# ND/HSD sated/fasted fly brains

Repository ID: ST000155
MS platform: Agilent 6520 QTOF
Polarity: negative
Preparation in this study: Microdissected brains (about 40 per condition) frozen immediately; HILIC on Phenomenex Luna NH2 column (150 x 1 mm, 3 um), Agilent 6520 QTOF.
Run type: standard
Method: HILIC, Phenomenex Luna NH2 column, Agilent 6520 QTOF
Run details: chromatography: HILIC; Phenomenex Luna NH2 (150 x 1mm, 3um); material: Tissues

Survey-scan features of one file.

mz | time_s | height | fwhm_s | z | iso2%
398.863 | 85 | 5.4e2 | 26 | - | -
287.909 | 86 | 6.9e2 | 20 | - | -
209.933 | 86 | 6.0e2 | 60 | - | -
186.972 | 87 | 7.5e2 | 9 | - | -
358.883 | 87 | 7.0e2 | 7 | - | -
318.887 | 87 | 6.6e2 | 58 | - | -
259.920 | 89 | 6.5e2 | 31 | - | -
121.031 | 89 | 6.5e2 | 7 | - | -
356.995 | 89 | 5.9e2 | 15 | - | -
397.861 | 90 | 7.1e2 | 20 | - | -
257.923 | 91 | 5.7e2 | 15 | - | -
193.055 | 92 | 1.2e3 | 6 | - | -
338.898 | 93 | 9.8e2 | 21 | - | -
177.038 | 93 | 8.6e2 | 10 | - | -
358.876 | 94 | 7.2e2 | 13 | - | -
354.851 | 94 | 5.5e2 | 4 | - | -
272.884 | 94 | 5.5e2 | 10 | - | -
312.904 | 95 | 8.8e2 | 7 | - | -
274.877 | 95 | 7.4e2 | 11 | - | -
958.972 | 97 | 9.2e2 | 70 | - | -
212.913 | 97 | 6.7e2 | 24 | - | -
475.842 | 97 | 5.9e2 | 9 | - | -
354.856 | 97 | 5.7e2 | 8 | - | -
134.973 | 98 | 8.0e2 | 25 | - | -
915.599 | 98 | 6.8e2 | 12 | 1 | -
195.036 | 98 | 5.9e2 | 5 | - | -
627.555 | 99 | 7.7e2 | 9 | - | -
212.074 | 99 | 6.9e2 | 27 | - | -
271.085 | 99 | 5.7e2 | 11 | - | -
595.540 | 100 | 1.0e3 | 13 | 1 | -
591.580 | 100 | 5.3e2 | 10 | - | -
265.150 | 100 | 5.3e2 | 11 | - | -
168.962 | 101 | 6.2e2 | 19 | - | -
655.419 | 101 | 5.5e2 | 11 | - | -
563.549 | 102 | 1.4e3 | 11 | - | -
223.028 | 102 | 8.7e2 | 11 | - | -
651.600 | 102 | 8.5e2 | 9 | 1 | -
357.334 | 103 | 7.6e2 | 7 | - | -
364.354 | 103 | 5.3e2 | 10 | - | -
352.320 | 104 | 1.2e3 | 9 | - | -
412.339 | 104 | 1.2e3 | 11 | - | -
368.324 | 104 | 1.1e3 | 6 | - | -
285.043 | 104 | 1.1e3 | 16 | - | -
535.520 | 104 | 1.0e3 | 12 | - | -
372.302 | 104 | 9.6e2 | 7 | - | -
199.169 | 104 | 9.1e2 | 92 | - | -
398.334 | 104 | 8.1e2 | 12 | - | -
265.146 | 104 | 7.7e2 | 21 | - | -
417.320 | 104 | 7.1e2 | 9 | - | -
334.313 | 104 | 6.1e2 | 10 | - | -
253.037 | 105 | 1.2e3 | 5 | - | -
235.181 | 105 | 1.0e3 | 42 | - | -
352.325 | 105 | 9.6e2 | 7 | - | -
239.057 | 105 | 8.1e2 | 11 | - | -
129.092 | 105 | 6.9e2 | 29 | - | -
1031.985 | 105 | 6.3e2 | 15 | - | -
219.176 | 106 | 8.4e2 | 6 | - | -
311.080 | 106 | 6.6e2 | 8 | - | -
410.331 | 106 | 5.4e2 | 7 | - | -
138.018 | 107 | 5.6e2 | 39 | - | -
227.203 | 108 | 7.8e2 | 15 | - | -
270.884 | 109 | 1.3e3 | 8 | - | -
370.866 | 109 | 7.7e2 | 22 | - | -
274.882 | 109 | 6.9e2 | 20 | - | -
365.889 | 109 | 5.4e2 | 12 | - | -
188.936 | 110 | 8.9e2 | 8 | - | -
196.903 | 110 | 7.3e2 | 17 | - | -
209.068 | 110 | 6.9e2 | 33 | - | -
351.099 | 110 | 5.9e2 | 8 | - | -
393.150 | 110 | 5.7e2 | 5 | - | -
254.955 | 111 | 9.2e2 | 6 | - | -
275.106 | 111 | 6.1e2 | 27 | - | -
274.050 | 111 | 5.4e2 | 6 | - | -
263.046 | 111 | 5.3e2 | 13 | - | -
122.967 | 112 | 1.3e3 | 28 | - | -
621.318 | 112 | 1.2e3 | 30 | - | -
352.854 | 112 | 7.9e2 | 10 | - | -
235.180 | 112 | 7.8e2 | 4 | - | -
253.026 | 113 | 1.4e3 | 8 | - | -
214.913 | 113 | 1.1e3 | 14 | - | -
623.315 | 113 | 5.5e2 | 24 | - | -
261.056 | 114 | 1.3e3 | 15 | - | -
177.039 | 114 | 1.2e3 | 15 | - | -
327.017 | 114 | 1.0e3 | 16 | - | -
176.931 | 114 | 1.0e3 | 11 | - | -
294.888 | 114 | 8.6e2 | 12 | - | -
223.025 | 114 | 7.1e2 | 10 | - | -
1042.038 | 114 | 7.0e2 | 13 | - | -
293.887 | 114 | 6.9e2 | 16 | - | -
180.992 | 114 | 5.3e2 | 8 | - | -
254.958 | 115 | 8.9e2 | 9 | - | -
174.060 | 115 | 6.3e2 | 17 | - | -
312.899 | 115 | 5.3e2 | 11 | - | -
268.899 | 116 | 7.3e2 | 7 | - | -
140.937 | 117 | 6.5e2 | 15 | - | -
346.881 | 117 | 5.6e2 | 10 | - | -
188.938 | 118 | 9.0e2 | 10 | - | -
573.497 | 118 | 8.6e2 | 21 | - | -
294.894 | 118 | 7.6e2 | 6 | - | -
220.886 | 118 | 7.0e2 | 10 | - | -
243.181 | 119 | 5.9e2 | 10 | - | -
114.926 | 120 | 9.9e2 | 28 | - | -
94.981 | 120 | 7.8e2 | 40 | - | -
212.914 | 121 | 7.5e2 | 8 | - | -
586.345 | 121 | 6.6e2 | 30 | - | -
915.597 | 121 | 5.7e2 | 24 | - | -
253.031 | 123 | 9.6e2 | 8 | - | -
595.541 | 125 | 1.0e3 | 20 | - | -
651.602 | 125 | 9.1e2 | 30 | 1 | -
214.909 | 126 | 7.3e2 | 8 | - | -
388.813 | 126 | 5.4e2 | 40 | - | -
205.161 | 127 | 1.3e3 | 9 | - | -
374.294 | 127 | 5.5e2 | 18 | - | -
591.587 | 128 | 9.6e2 | 9 | - | -
158.127 | 128 | 6.8e2 | 20 | - | -
254.901 | 128 | 6.8e2 | 9 | - | -
405.314 | 128 | 6.3e2 | 9 | - | -
239.062 | 128 | 5.7e2 | 13 | - | -
595.540 | 129 | 9.4e2 | 23 | 1 | -
535.520 | 131 | 1.3e3 | 23 | - | -
255.090 | 131 | 1.2e3 | 23 | - | -
211.044 | 131 | 1.0e3 | 8 | - | -
372.305 | 131 | 8.9e2 | 18 | - | -
281.123 | 131 | 8.8e2 | 19 | - | -
223.027 | 131 | 8.5e2 | 26 | - | -
629.558 | 131 | 7.9e2 | 31 | - | -
268.978 | 131 | 5.9e2 | 5 | - | -
219.175 | 131 | 5.4e2 | 14 | - | -
223.133 | 132 | 1.0e3 | 19 | - | -
211.048 | 132 | 9.3e2 | 15 | - | -
348.324 | 132 | 8.0e2 | 17 | - | -
246.937 | 132 | 6.8e2 | 11 | - | -
310.898 | 132 | 6.5e2 | 9 | - | -
412.342 | 133 | 8.4e2 | 29 | - | -
624.577 | 133 | 8.1e2 | 33 | - | -
251.114 | 133 | 6.7e2 | 11 | - | -
335.313 | 133 | 6.2e2 | 4 | - | -
250.146 | 133 | 5.4e2 | 7 | - | -
311.083 | 134 | 8.9e2 | 29 | - | -
243.177 | 134 | 8.1e2 | 22 | - | -
209.071 | 134 | 7.7e2 | 8 | - | -
364.357 | 135 | 1.2e3 | 20 | - | -
223.079 | 135 | 8.2e2 | 10 | - | -
295.145 | 135 | 6.3e2 | 9 | - | -
592.585 | 135 | 5.5e2 | 23 | - | -
536.521 | 135 | 5.4e2 | 21 | - | -
204.913 | 136 | 1.0e3 | 40 | - | -
372.301 | 137 | 7.9e2 | 7 | - | -
192.901 | 138 | 1.3e3 | 22 | - | -
212.075 | 138 | 7.2e2 | 7 | - | -
188.937 | 138 | 6.2e2 | 8 | - | -
288.905 | 139 | 6.2e2 | 7 | - | -
386.817 | 142 | 7.4e2 | 23 | - | -
256.235 | 142 | 5.6e2 | 6 | - | -
158.125 | 144 | 7.6e2 | 18 | - | -
571.502 | 144 | 7.0e2 | 10 | - | -
209.066 | 144 | 6.8e2 | 13 | - | -
368.327 | 146 | 1.3e3 | 8 | - | -
564.561 | 146 | 6.1e2 | 11 | - | -
1003.911 | 146 | 5.8e2 | 12 | - | -
199.169 | 147 | 1.1e3 | 44 | - | -
214.911 | 147 | 1.0e3 | 12 | - | -
269.033 | 147 | 9.2e2 | 24 | - | -
149.062 | 147 | 5.6e2 | 10 | - | -
392.845 | 148 | 1.4e3 | 9 | - | -
452.813 | 148 | 1.2e3 | 11 | - | -
332.879 | 148 | 1.0e3 | 4 | - | -
188.966 | 148 | 9.7e2 | 9 | - | -
390.820 | 148 | 8.9e2 | 10 | - | -
196.934 | 148 | 7.3e2 | 9 | - | -
200.987 | 148 | 6.9e2 | 7 | - | -
198.955 | 148 | 6.7e2 | 4 | - | -
330.843 | 148 | 6.2e2 | 8 | - | -
112.986 | 148 | 6.0e2 | 16 | - | -
90.986 | 148 | 6.0e2 | 7 | - | -
322.275 | 148 | 5.3e2 | 10 | - | -
247.051 | 149 | 1.4e3 | 15 | - | -
177.039 | 149 | 1.2e3 | 14 | - | -
1010.028 | 149 | 8.1e2 | 19 | - | -
994.029 | 149 | 6.5e2 | 15 | - | -
963.000 | 149 | 6.1e2 | 5 | - | -
605.997 | 149 | 6.1e2 | 23 | - | -
794.011 | 149 | 5.6e2 | 16 | - | -
93.001 | 149 | 5.5e2 | 8 | - | -
246.939 | 150 | 1.1e3 | 11 | - | -
412.823 | 150 | 9.6e2 | 9 | 1 | -
129.091 | 150 | 9.5e2 | 26 | - | -
312.897 | 150 | 8.4e2 | 9 | - | -
430.832 | 150 | 8.0e2 | 9 | - | -
637.145 | 150 | 7.0e2 | 15 | - | -
490.789 | 150 | 6.0e2 | 10 | - | -
215.048 | 150 | 5.7e2 | 6 | - | -
276.884 | 150 | 5.4e2 | 8 | - | -
354.859 | 151 | 1.3e3 | 11 | - | -
211.046 | 151 | 1.2e3 | 19 | - | -
311.899 | 151 | 1.2e3 | 9 | - | -
227.199 | 151 | 1.0e3 | 23 | - | -
414.831 | 151 | 8.0e2 | 10 | - | -
512.787 | 151 | 7.1e2 | 7 | - | -
416.087 | 151 | 6.6e2 | 9 | - | -
514.784 | 151 | 6.1e2 | 9 | - | -
306.905 | 152 | 7.6e2 | 6 | - | -
396.847 | 152 | 6.9e2 | 11 | - | -
175.954 | 152 | 5.8e2 | 9 | - | -
940.000 | 153 | 1.4e3 | 20 | 1 | -
187.973 | 153 | 1.2e3 | 12 | - | -
691.976 | 153 | 1.2e3 | 32 | - | -
968.997 | 153 | 1.1e3 | 17 | - | -
998.013 | 153 | 9.1e2 | 19 | - | -
706.993 | 153 | 8.8e2 | 13 | - | -
230.916 | 153 | 8.7e2 | 16 | - | -
855.978 | 153 | 8.5e2 | 20 | - | -
302.266 | 153 | 7.4e2 | 8 | - | -
255.090 | 153 | 7.3e2 | 11 | - | -
827.990 | 153 | 7.0e2 | 25 | - | -
316.878 | 153 | 6.6e2 | 14 | - | -
581.959 | 153 | 6.0e2 | 16 | - | -
1036.069 | 153 | 5.8e2 | 17 | - | -
137.936 | 154 | 1.4e3 | 12 | - | -
358.879 | 154 | 1.4e3 | 16 | 1 | -
312.986 | 154 | 1.0e3 | 11 | - | -
257.924 | 154 | 7.1e2 | 54 | - | -
246.891 | 154 | 5.5e2 | 10 | - | -
130.090 | 154 | 5.4e2 | 8 | - | -
390.812 | 155 | 6.4e2 | 7 | - | -
216.916 | 155 | 6.2e2 | 11 | - | -
281.248 | 155 | 6.1e2 | 12 | - | -
261.062 | 156 | 1.3e3 | 8 | - | -
1031.981 | 156 | 1.2e3 | 15 | - | -
397.110 | 156 | 9.5e2 | 9 | - | -
198.954 | 156 | 7.9e2 | 4 | - | -
807.990 | 156 | 6.8e2 | 24 | - | -
390.965 | 156 | 6.3e2 | 9 | - | -
236.177 | 157 | 1.4e3 | 8 | - | -
271.158 | 157 | 1.2e3 | 6 | - | -
285.095 | 157 | 9.4e2 | 8 | - | -
259.918 | 157 | 6.8e2 | 4 | - | -
138.018 | 157 | 5.7e2 | 14 | - | -
390.320 | 158 | 7.0e2 | 5 | - | -
381.111 | 159 | 1.2e3 | 6 | - | -
417.073 | 161 | 8.0e2 | 18 | - | -
305.077 | 162 | 6.5e2 | 16 | - | -
161.030 | 162 | 5.3e2 | 12 | - | -
285.045 | 163 | 6.7e2 | 12 | - | -
272.878 | 164 | 5.7e2 | 13 | - | -
435.082 | 165 | 8.5e2 | 20 | - | -
141.018 | 166 | 1.3e3 | 9 | - | -
312.907 | 166 | 6.5e2 | 18 | - | -
161.026 | 168 | 6.8e2 | 14 | - | -
156.950 | 171 | 1.2e3 | 11 | - | -
728.556 | 171 | 9.7e2 | 7 | - | -
358.874 | 171 | 7.6e2 | 14 | - | -
726.543 | 171 | 7.2e2 | 5 | - | -
247.047 | 172 | 1.4e3 | 17 | - | -
742.539 | 173 | 7.8e2 | 8 | - | -
227.202 | 173 | 7.5e2 | 27 | - | -
256.236 | 173 | 6.5e2 | 25 | - | -
205.157 | 174 | 8.5e2 | 8 | - | -
212.911 | 175 | 7.9e2 | 16 | - | -
94.979 | 175 | 6.5e2 | 7 | - | -
214.909 | 176 | 5.8e2 | 10 | - | -
310.897 | 177 | 6.7e2 | 11 | - | -
255.088 | 178 | 7.7e2 | 10 | - | -
177.038 | 178 | 6.8e2 | 6 | - | -
208.069 | 179 | 1.3e3 | 24 | - | -
114.926 | 179 | 7.7e2 | 32 | - | -
204.915 | 179 | 5.4e2 | 24 | - | -
305.081 | 180 | 1.3e3 | 10 | 1 | -
352.851 | 181 | 7.2e2 | 15 | - | -
168.963 | 181 | 6.9e2 | 25 | - | -
358.878 | 182 | 7.9e2 | 32 | - | -
122.967 | 182 | 5.9e2 | 66 | - | -
253.018 | 182 | 5.7e2 | 14 | - | -
473.305 | 184 | 6.2e2 | 7 | - | -
174.058 | 184 | 5.4e2 | 36 | - | -
280.985 | 185 | 6.5e2 | 16 | - | -
983.997 | 186 | 1.4e3 | 38 | - | -
1031.981 | 186 | 1.2e3 | 12 | - | -
807.994 | 186 | 7.6e2 | 24 | - | -
230.986 | 186 | 7.4e2 | 10 | - | -
119.135 | 186 | 6.5e2 | 13 | - | -
881.018 | 188 | 5.8e2 | 9 | - | -
312.903 | 189 | 7.5e2 | 13 | - | -
209.932 | 189 | 6.2e2 | 7 | - | -
230.919 | 189 | 5.8e2 | 8 | - | -
119.976 | 190 | 6.6e2 | 30 | - | -
265.150 | 190 | 6.1e2 | 13 | - | -
727.997 | 193 | 5.4e2 | 9 | - | -
150.936 | 194 | 1.0e3 | 36 | - | -
212.914 | 194 | 7.3e2 | 12 | - | -
477.324 | 194 | 6.8e2 | 8 | - | -
227.199 | 194 | 6.3e2 | 6 | - | -
230.989 | 194 | 5.5e2 | 6 | - | -
254.957 | 195 | 8.7e2 | 51 | - | -
214.912 | 195 | 6.5e2 | 15 | - | -
135.971 | 196 | 7.8e2 | 44 | - | -
281.249 | 197 | 5.8e2 | 14 | - | -
463.308 | 198 | 5.3e2 | 6 | - | -
310.901 | 199 | 8.3e2 | 35 | - | -
358.882 | 199 | 5.7e2 | 10 | - | -
150.933 | 201 | 8.9e2 | 10 | - | -
390.811 | 201 | 5.8e2 | 16 | - | -
280.982 | 201 | 5.4e2 | 4 | - | -
137.936 | 202 | 6.2e2 | 81 | - | -
288.908 | 203 | 1.2e3 | 45 | - | -
272.881 | 203 | 6.8e2 | 17 | - | -
337.898 | 204 | 8.6e2 | 94 | - | -
335.901 | 204 | 6.8e2 | 47 | - | -
330.912 | 205 | 6.8e2 | 26 | - | -
204.911 | 205 | 6.3e2 | 9 | - | -
214.911 | 205 | 5.9e2 | 9 | - | -
259.921 | 205 | 5.8e2 | 16 | - | -
253.019 | 206 | 7.5e2 | 46 | - | -
288.909 | 207 | 1.2e3 | 31 | - | -
235.183 | 207 | 8.1e2 | 9 | - | -
265.146 | 209 | 6.6e2 | 38 | - | -
388.813 | 209 | 6.5e2 | 67 | - | -
435.085 | 209 | 6.3e2 | 22 | - | -
358.878 | 210 | 8.4e2 | 114 | - | -
281.246 | 210 | 5.5e2 | 9 | - | -
176.929 | 211 | 1.1e3 | 35 | - | -
233.045 | 212 | 1.4e3 | 74 | - | -
330.915 | 212 | 6.7e2 | 6 | - | -
287.912 | 213 | 5.8e2 | 10 | - | -
984.005 | 214 | 8.6e2 | 6 | - | -
312.908 | 214 | 7.7e2 | 15 | - | -
807.986 | 214 | 7.3e2 | 21 | - | -
325.022 | 216 | 6.1e2 | 23 | - | -
138.939 | 217 | 9.5e2 | 27 | - | -
121.028 | 217 | 7.5e2 | 11 | - | -
212.910 | 217 | 7.3e2 | 10 | - | -
204.912 | 218 | 5.9e2 | 9 | - | -
285.048 | 219 | 1.0e3 | 10 | - | -
338.898 | 219 | 6.0e2 | 17 | - | -
257.922 | 220 | 8.5e2 | 30 | - | -
330.910 | 221 | 6.3e2 | 16 | - | -
1034.994 | 221 | 5.7e2 | 12 | - | -
209.066 | 222 | 1.1e3 | 8 | - | -
706.993 | 222 | 6.2e2 | 61 | - | -
605.997 | 222 | 5.9e2 | 10 | - | -
271.085 | 222 | 5.5e2 | 10 | - | -
173.077 | 224 | 5.6e2 | 41 | - | -
205.160 | 225 | 7.0e2 | 8 | - | -
130.992 | 226 | 5.4e2 | 28 | - | -
349.242 | 227 | 6.8e2 | 10 | - | -
138.941 | 228 | 1.1e3 | 55 | - | -
391.018 | 228 | 9.5e2 | 29 | - | -
473.279 | 228 | 6.5e2 | 18 | - | -
409.262 | 228 | 5.5e2 | 11 | - | -
365.237 | 229 | 7.8e2 | 13 | - | -
310.903 | 229 | 7.1e2 | 12 | - | -
234.921 | 230 | 9.9e2 | 10 | - | -
150.937 | 230 | 8.5e2 | 29 | - | -
285.044 | 230 | 7.6e2 | 16 | - | -
335.901 | 230 | 7.2e2 | 62 | - | -
473.286 | 230 | 7.0e2 | 12 | - | -
669.280 | 231 | 8.5e2 | 22 | - | -
199.170 | 231 | 7.5e2 | 89 | - | -
727.991 | 232 | 5.7e2 | 14 | - | -
230.982 | 232 | 5.5e2 | 8 | - | -
204.911 | 232 | 5.3e2 | 5 | - | -
527.324 | 234 | 1.2e3 | 16 | - | -
437.254 | 234 | 9.4e2 | 9 | - | -
352.854 | 234 | 7.5e2 | 42 | - | -
352.222 | 235 | 9.0e2 | 12 | - | -
417.075 | 235 | 6.4e2 | 14 | - | -
440.274 | 236 | 7.2e2 | 11 | - | -
435.081 | 236 | 6.7e2 | 23 | - | -
411.239 | 236 | 6.6e2 | 6 | - | -
212.074 | 237 | 8.9e2 | 67 | - | -
451.453 | 237 | 6.5e2 | 16 | - | -
615.381 | 237 | 6.4e2 | 6 | - | -
426.257 | 237 | 6.0e2 | 10 | - | -
513.309 | 238 | 1.2e3 | 19 | - | -
353.207 | 238 | 1.1e3 | 6 | - | -
571.352 | 238 | 6.9e2 | 18 | - | -
135.968 | 238 | 6.2e2 | 11 | - | -
316.878 | 238 | 5.9e2 | 7 | - | -
122.967 | 238 | 5.3e2 | 26 | - | -
309.180 | 239 | 1.2e3 | 4 | - | -
322.217 | 239 | 6.2e2 | 5 | - | -
176.927 | 240 | 9.6e2 | 17 | - | -
601.363 | 240 | 5.8e2 | 19 | - | -
281.251 | 240 | 5.3e2 | 8 | - | -
557.335 | 241 | 9.8e2 | 15 | - | -
396.856 | 241 | 5.7e2 | 6 | - | -
338.209 | 242 | 9.9e2 | 15 | - | -
209.933 | 242 | 7.0e2 | 31 | - | -
514.311 | 242 | 5.3e2 | 8 | - | -
254.905 | 243 | 1.0e3 | 33 | - | -
186.973 | 243 | 9.9e2 | 41 | - | -
205.159 | 243 | 7.9e2 | 56 | - | -
241.215 | 243 | 7.1e2 | 19 | - | -
455.267 | 244 | 1.2e3 | 19 | 1 | -
257.924 | 244 | 7.9e2 | 22 | - | -
313.036 | 244 | 5.9e2 | 16 | - | -
212.915 | 244 | 5.5e2 | 15 | - | -
464.268 | 245 | 1.1e3 | 15 | - | -
256.238 | 245 | 6.5e2 | 7 | - | -
285.048 | 246 | 1.1e3 | 33 | - | -
